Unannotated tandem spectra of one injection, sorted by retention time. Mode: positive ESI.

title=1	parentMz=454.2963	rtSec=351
Ion m/z	Relative intensity
155.010	52
282.278	206
313.274	1000
314.276	234
END

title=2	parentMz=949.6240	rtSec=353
Ion m/z	Relative intensity
104.107	117
184.073	239
478.327	54
496.339	1000
497.341	238
END

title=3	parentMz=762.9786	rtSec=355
Ion m/z	Relative intensity
104.107	1000
105.109	73
184.072	429
240.099	44
313.272	102
359.182	46
449.198	41
459.248	210
478.329	162
479.328	74
485.774	120
486.275	79
486.777	41
496.340	102
515.314	404
515.815	191
516.316	60
518.319	215
519.322	62
534.287	53
555.181	42
658.276	46
762.979	102
END

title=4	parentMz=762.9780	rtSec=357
Ion m/z	Relative intensity
104.107	534
105.109	73
184.072	1000
185.076	53
313.274	51
459.247	249
460.247	49
478.327	116
479.333	57
485.772	53
486.273	50
496.339	79
515.314	144
515.813	130
518.319	265
519.321	58
762.975	46
END

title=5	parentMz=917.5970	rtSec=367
Ion m/z	Relative intensity
155.009	50
216.062	53
266.283	138
284.293	90
308.293	69
339.288	1000
340.291	213
419.254	64
420.285	64
438.297	593
439.300	115
462.297	218
463.300	53
480.308	905
481.310	213
END

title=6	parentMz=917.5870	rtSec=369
Ion m/z	Relative intensity
155.008	43
216.060	60
266.280	156
284.291	106
308.289	83
339.285	1000
340.287	194
419.250	62
420.279	91
438.292	522
439.295	127
462.291	232
463.294	60
480.302	852
481.305	192
END

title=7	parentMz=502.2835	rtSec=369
Ion m/z	Relative intensity
120.964	73
136.929	64
164.002	43
176.990	56
195.001	99
339.285	375
340.287	104
361.265	44
379.278	58
441.231	144
457.198	48
459.241	1000
460.246	256
461.246	47
475.209	208
476.211	61
502.281	76
END

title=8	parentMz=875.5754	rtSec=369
Ion m/z	Relative intensity
142.025	64
155.009	50
184.070	66
266.281	435
267.284	58
284.291	250
285.292	69
364.253	61
420.280	157
421.285	59
438.291	1000
439.293	215
440.296	79
522.350	43
544.330	59
END

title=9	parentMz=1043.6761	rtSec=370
Ion m/z	Relative intensity
104.104	122
184.069	214
504.330	49
522.343	1000
523.345	294
524.346	47
1043.678	128
END

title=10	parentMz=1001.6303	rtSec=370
Ion m/z	Relative intensity
104.104	94
184.068	194
480.332	87
522.342	1000
523.345	259
524.346	47
END

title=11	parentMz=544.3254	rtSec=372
Ion m/z	Relative intensity
104.105	315
146.978	187
339.281	160
340.286	50
485.253	1000
486.256	216
487.258	47
544.325	158
END

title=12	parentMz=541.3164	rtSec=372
Ion m/z	Relative intensity
104.105	367
146.978	184
339.281	198
475.200	46
485.253	1000
486.256	115
504.332	79
END

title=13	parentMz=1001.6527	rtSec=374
Ion m/z	Relative intensity
104.106	105
184.071	185
480.338	56
504.339	54
522.349	1000
523.351	319
524.356	52
END

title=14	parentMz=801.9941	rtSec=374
Ion m/z	Relative intensity
101.070	104
104.105	1000
125.002	132
146.978	106
147.988	118
184.071	353
198.091	103
212.053	117
240.098	181
339.286	232
363.188	143
373.876	109
379.109	100
399.089	107
443.241	126
451.726	97
480.350	117
485.253	551
486.260	147
491.773	98
502.806	98
504.340	285
505.276	110
511.790	149
512.278	103
522.347	166
532.335	169
541.325	222
541.826	308
542.338	97
544.329	454
545.335	135
557.288	118
594.742	112
792.991	104
801.998	149
END

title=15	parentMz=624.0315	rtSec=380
Ion m/z	Relative intensity
477.987	64
540.005	130
558.015	43
622.029	1000
END

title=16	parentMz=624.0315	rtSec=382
Ion m/z	Relative intensity
477.987	61
540.005	144
558.014	49
622.029	1000
END

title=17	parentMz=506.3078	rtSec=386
Ion m/z	Relative intensity
95.084	105
104.104	679
105.105	43
124.009	60
124.995	278
135.114	110
137.126	70
155.006	84
161.124	41
166.058	92
173.014	57
173.125	43
181.018	143
184.067	1000
185.071	57
240.090	151
291.258	74
334.297	200
335.304	91
339.273	42
363.268	40
365.293	817
366.297	138
END

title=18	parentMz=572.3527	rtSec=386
Ion m/z	Relative intensity
104.104	269
124.996	87
184.067	1000
185.069	83
511.262	49
554.339	65
555.340	65
572.351	148
END

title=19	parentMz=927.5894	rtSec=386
Ion m/z	Relative intensity
95.088	56
104.103	87
142.018	56
142.125	59
153.144	67
155.004	108
173.019	104
184.069	121
185.070	55
250.274	59
292.292	218
292.334	57
293.289	92
310.302	179
311.302	64
338.821	56
341.287	94
390.264	78
421.268	54
426.117	53
430.320	63
446.287	73
464.298	1000
464.361	75
465.299	215
466.307	125
488.252	53
496.327	88
505.661	63
511.178	54
557.337	58
598.580	53
621.685	66
643.990	53
648.599	54
697.162	71
END

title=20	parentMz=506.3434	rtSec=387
Ion m/z	Relative intensity
104.103	543
105.108	50
124.995	378
166.057	159
181.019	420
184.067	929
185.071	53
240.091	403
241.092	44
365.292	137
367.272	65
506.343	1000
END

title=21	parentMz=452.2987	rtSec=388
Ion m/z	Relative intensity
124.991	46
155.006	103
169.019	68
173.018	44
184.066	62
280.290	1000
281.294	250
298.300	284
299.303	41
313.262	48
378.262	115
379.269	52
434.287	82
450.278	46
452.299	126
END

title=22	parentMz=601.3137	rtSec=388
Ion m/z	Relative intensity
98.980	106
109.098	42
155.006	210
173.012	44
184.065	45
341.293	1000
342.295	183
343.303	66
END

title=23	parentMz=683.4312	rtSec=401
Ion m/z	Relative intensity
123.081	16
125.045	20
140.065	27
144.062	14
163.067	16
167.154	21
184.071	21
218.125	15
248.202	14
252.993	17
259.116	15
269.154	15
275.220	17
284.289	18
288.187	17
292.231	15
318.154	15
337.088	15
347.169	14
391.976	18
399.692	16
401.188	17
419.173	19
427.320	15
449.030	14
462.221	15
479.203	14
479.360	14
494.275	15
500.780	17
543.341	15
586.771	17
597.326	30
622.023	38
663.461	17
683.430	1000
END

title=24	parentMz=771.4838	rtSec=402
Ion m/z	Relative intensity
125.001	28
133.086	31
177.112	24
184.072	289
197.978	25
247.212	34
250.153	22
287.180	26
289.254	26
305.894	23
339.293	25
341.304	64
345.778	26
362.180	26
379.016	24
389.117	24
401.184	30
429.126	29
441.167	27
455.120	31
460.223	23
461.259	42
482.322	50
484.352	24
490.346	25
499.242	30
512.357	40
517.220	23
651.350	24
656.321	23
685.362	23
709.884	24
750.536	29
769.088	23
769.932	23
771.485	1000
END

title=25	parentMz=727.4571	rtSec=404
Ion m/z	Relative intensity
95.087	12
133.086	12
161.091	12
162.097	16
169.043	11
170.091	12
177.105	12
181.106	11
184.073	45
185.084	14
186.087	16
192.112	14
222.087	11
236.144	11
243.117	11
251.075	12
292.244	15
297.165	12
303.288	11
307.307	14
310.174	14
313.280	11
337.273	12
339.293	14
447.267	11
453.278	11
466.217	12
483.332	16
487.318	13
490.822	11
504.470	14
508.272	12
567.172	12
704.635	11
721.344	11
727.457	1000
END

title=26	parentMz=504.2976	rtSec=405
Ion m/z	Relative intensity
120.963	65
136.929	76
176.989	41
194.999	155
290.929	60
308.938	73
341.299	442
342.302	86
381.289	63
443.246	174
461.256	1000
462.258	199
477.220	80
504.296	91
END

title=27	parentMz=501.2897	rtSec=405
Ion m/z	Relative intensity
120.964	62
136.929	92
154.938	93
164.005	71
192.953	76
195.000	197
210.965	93
228.975	42
290.930	125
308.939	149
341.298	435
342.303	48
364.966	89
381.288	51
382.972	40
443.244	149
459.210	94
461.256	1000
462.257	115
477.218	234
478.225	77
495.228	110
496.229	54
END

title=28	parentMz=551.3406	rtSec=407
Ion m/z	Relative intensity
98.981	19
106.045	16
109.094	10
149.130	10
155.007	36
156.073	10
170.084	12
173.013	14
184.065	21
184.103	9
186.084	18
199.085	13
211.779	9
227.115	11
259.107	9
260.050	14
271.146	9
281.996	14
293.273	12
310.027	14
311.018	9
315.998	9
345.219	9
367.308	150
368.314	52
380.301	28
425.209	27
447.283	9
465.235	39
488.268	10
489.268	19
490.271	10
506.346	22
524.346	9
548.338	11
551.341	1000
END

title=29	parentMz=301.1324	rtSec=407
Ion m/z	Relative intensity
104.105	178
112.988	109
118.918	193
121.014	42
121.103	50
130.996	44
133.095	66
135.110	45
136.927	1000
149.125	82
154.937	377
158.034	61
162.942	118
162.982	44
163.015	42
163.950	69
169.044	68
172.949	74
174.943	57
174.965	46
180.951	60
181.021	59
183.945	45
184.069	339
190.954	61
191.970	43
192.951	255
208.001	46
210.962	261
228.970	161
236.975	51
240.089	54
254.019	42
END

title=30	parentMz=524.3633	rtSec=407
Ion m/z	Relative intensity
104.105	461
124.997	145
166.059	43
184.071	1000
185.072	120
258.104	58
341.297	89
506.349	81
524.361	237
END

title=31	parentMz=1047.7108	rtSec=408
Ion m/z	Relative intensity
104.105	104
184.069	220
506.348	46
524.360	1000
525.363	280
526.364	44
1047.710	150
END

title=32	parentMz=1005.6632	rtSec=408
Ion m/z	Relative intensity
104.104	95
184.069	202
506.347	48
524.359	1000
525.362	276
526.362	48
END

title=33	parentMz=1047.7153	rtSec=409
Ion m/z	Relative intensity
104.105	166
184.070	295
506.349	60
524.363	1000
525.364	329
526.366	51
1047.714	161
END

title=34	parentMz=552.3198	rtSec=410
Ion m/z	Relative intensity
98.981	59
104.104	71
106.048	40
155.007	148
173.016	125
184.068	165
293.276	89
367.313	1000
368.315	244
369.318	53
380.306	173
524.360	44
END

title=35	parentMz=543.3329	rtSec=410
Ion m/z	Relative intensity
104.105	375
146.978	189
184.069	45
247.199	46
291.224	42
341.297	241
487.269	1000
488.272	119
506.348	95
END

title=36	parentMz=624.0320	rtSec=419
Ion m/z	Relative intensity
477.987	50
540.004	119
622.029	1000
END

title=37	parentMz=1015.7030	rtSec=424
Ion m/z	Relative intensity
104.106	130
184.072	202
185.077	46
532.372	76
550.384	1000
551.385	337
552.388	80
END

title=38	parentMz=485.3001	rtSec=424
Ion m/z	Relative intensity
120.969	176
121.067	200
123.053	120
135.114	103
136.930	265
139.112	115
145.999	159
149.056	115
154.942	170
155.013	100
155.132	114
176.991	702
189.006	101
195.001	140
207.029	114
210.966	182
228.939	175
263.128	101
281.932	108
290.926	172
294.312	222
295.317	328
303.676	105
308.939	136
312.329	98
339.211	120
341.302	537
342.307	304
364.964	159
365.293	140
368.971	120
427.255	256
445.268	1000
446.272	237
461.229	208
479.240	173
END

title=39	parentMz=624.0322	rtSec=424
Ion m/z	Relative intensity
477.988	51
540.004	116
558.015	43
622.029	1000
END

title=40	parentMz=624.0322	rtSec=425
Ion m/z	Relative intensity
477.988	57
540.004	125
622.029	1000
END

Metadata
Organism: Homo sapiens
Acquired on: maXis
Study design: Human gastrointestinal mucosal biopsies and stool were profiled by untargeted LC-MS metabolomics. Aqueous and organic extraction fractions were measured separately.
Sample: method: organic extract, maXis; material: gastrointestinal mucosal biopsy or stool
Title: Human dataset
